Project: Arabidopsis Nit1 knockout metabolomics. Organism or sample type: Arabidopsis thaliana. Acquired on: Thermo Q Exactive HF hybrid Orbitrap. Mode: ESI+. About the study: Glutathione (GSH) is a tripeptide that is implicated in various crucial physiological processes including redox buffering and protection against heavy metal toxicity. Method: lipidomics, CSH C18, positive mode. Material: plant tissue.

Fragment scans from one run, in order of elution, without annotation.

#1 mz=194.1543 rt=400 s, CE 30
strong (>30%): 194.1541
weak (<5%): 98.0601 104.0706 129.0727 135.0442

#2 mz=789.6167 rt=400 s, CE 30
strong (>30%): 789.6158
weak (<5%): 639.5481

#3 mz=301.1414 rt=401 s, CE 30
strong (>30%): 301.1422
weak (<5%): 106.0654

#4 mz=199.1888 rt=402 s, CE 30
strong (>30%): 199.1889
weak (<5%): 74.0966

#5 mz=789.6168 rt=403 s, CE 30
strong (>30%): 789.6165
weak (<5%): 639.5479

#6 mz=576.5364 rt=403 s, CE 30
strong (>30%): 484.0262 533.4827 559.5211

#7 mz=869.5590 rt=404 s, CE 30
strong (>30%): 533.2552 592.2685 593.2762 869.5494
medium (5-30%): 459.2181 460.2260
weak (<5%): 461.2335 492.2527 505.2199 519.2386

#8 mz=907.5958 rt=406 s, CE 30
strong (>30%): 553.2817 585.3076 863.6053 907.5975
medium (5-30%): 497.2550 511.2705 569.2782 570.2845 584.2996 831.5792 847.5739
weak (<5%): 95.9517 465.2289 479.2430 480.2527 537.2532 552.2734 555.2709 628.2946 848.5822 875.5706

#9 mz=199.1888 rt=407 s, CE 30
strong (>30%): 199.1889
weak (<5%): 74.0965 100.0758

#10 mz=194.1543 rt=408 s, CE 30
strong (>30%): 194.1541
weak (<5%): 98.0598 104.0707 129.0727 135.0443

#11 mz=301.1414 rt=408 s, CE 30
strong (>30%): 301.1422
weak (<5%): 214.8132

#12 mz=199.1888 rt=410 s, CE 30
strong (>30%): 199.1889
weak (<5%): 74.0967 100.0757

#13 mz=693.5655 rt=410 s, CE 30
strong (>30%): 693.5649
weak (<5%): 77.0593 77.0648 173.3825

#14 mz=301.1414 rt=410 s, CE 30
strong (>30%): 301.1422
weak (<5%): 301.1844

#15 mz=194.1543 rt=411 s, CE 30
strong (>30%): 194.1542
weak (<5%): 98.0601 104.0708 129.0730 135.0441

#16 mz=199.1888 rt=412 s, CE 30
strong (>30%): 199.1889
weak (<5%): 74.0967 100.0757

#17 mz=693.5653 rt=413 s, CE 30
strong (>30%): 693.5649
weak (<5%): 77.0592 77.0648 304.2162

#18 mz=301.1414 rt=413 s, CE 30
strong (>30%): 301.1421
weak (<5%): 214.8313

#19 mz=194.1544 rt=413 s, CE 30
strong (>30%): 194.1541
weak (<5%): 98.0602 104.0708 129.0732 135.0440

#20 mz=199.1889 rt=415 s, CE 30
strong (>30%): 199.1890
weak (<5%): 74.0966 100.0756

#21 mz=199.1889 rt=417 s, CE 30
strong (>30%): 199.1890
weak (<5%): 74.0964 80.9482 100.0756

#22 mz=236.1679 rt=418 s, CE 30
strong (>30%): 104.0707 219.0477 236.1679
medium (5-30%): 133.1045 135.0834 141.0006 171.1203
weak (<5%): 105.0732

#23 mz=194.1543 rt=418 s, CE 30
strong (>30%): 194.1542
weak (<5%): 98.0603 104.0707 129.0732 135.0443

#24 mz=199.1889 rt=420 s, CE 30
strong (>30%): 199.1889
weak (<5%): 74.0965

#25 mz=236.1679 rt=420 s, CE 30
strong (>30%): 104.0708 219.0476 236.1679
medium (5-30%): 133.1043 135.0837 141.0003 171.1204
weak (<5%): 105.0732 219.1717

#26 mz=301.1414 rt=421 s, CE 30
strong (>30%): 301.1422
weak (<5%): 214.8363

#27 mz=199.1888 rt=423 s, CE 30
strong (>30%): 199.1889
weak (<5%): 74.0965 100.0761

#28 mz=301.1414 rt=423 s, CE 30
strong (>30%): 301.1424
weak (<5%): 300.9949

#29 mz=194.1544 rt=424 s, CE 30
strong (>30%): 194.1542
weak (<5%): 98.0601 104.0707 129.0730 135.0443

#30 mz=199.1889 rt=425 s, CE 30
strong (>30%): 199.1889
weak (<5%): 74.0967

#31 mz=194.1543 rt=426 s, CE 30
strong (>30%): 194.1542
weak (<5%): 98.0604 104.0708 129.0732 135.0442

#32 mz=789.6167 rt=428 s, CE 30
strong (>30%): 789.6156
weak (<5%): 184.0738 219.1675 219.1887

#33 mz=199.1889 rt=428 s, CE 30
strong (>30%): 199.1889
weak (<5%): 74.0966 80.9479

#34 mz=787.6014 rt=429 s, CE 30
strong (>30%): 787.6006
weak (<5%): 127.0783 184.0733 196.8924 196.9099 215.0814 219.1802 266.1416

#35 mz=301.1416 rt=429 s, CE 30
strong (>30%): 301.1422
weak (<5%): 214.8501

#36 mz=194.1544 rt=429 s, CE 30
strong (>30%): 194.1542
weak (<5%): 98.0598 104.0708 129.0730 135.0440

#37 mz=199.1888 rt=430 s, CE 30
strong (>30%): 199.1889
weak (<5%): 74.0966 80.9480 83.0857

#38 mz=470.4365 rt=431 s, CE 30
strong (>30%): 470.4362
weak (<5%): 214.2478

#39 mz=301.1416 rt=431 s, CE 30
strong (>30%): 301.1421

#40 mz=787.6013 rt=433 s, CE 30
strong (>30%): 787.6010
weak (<5%): 196.8898 196.9118
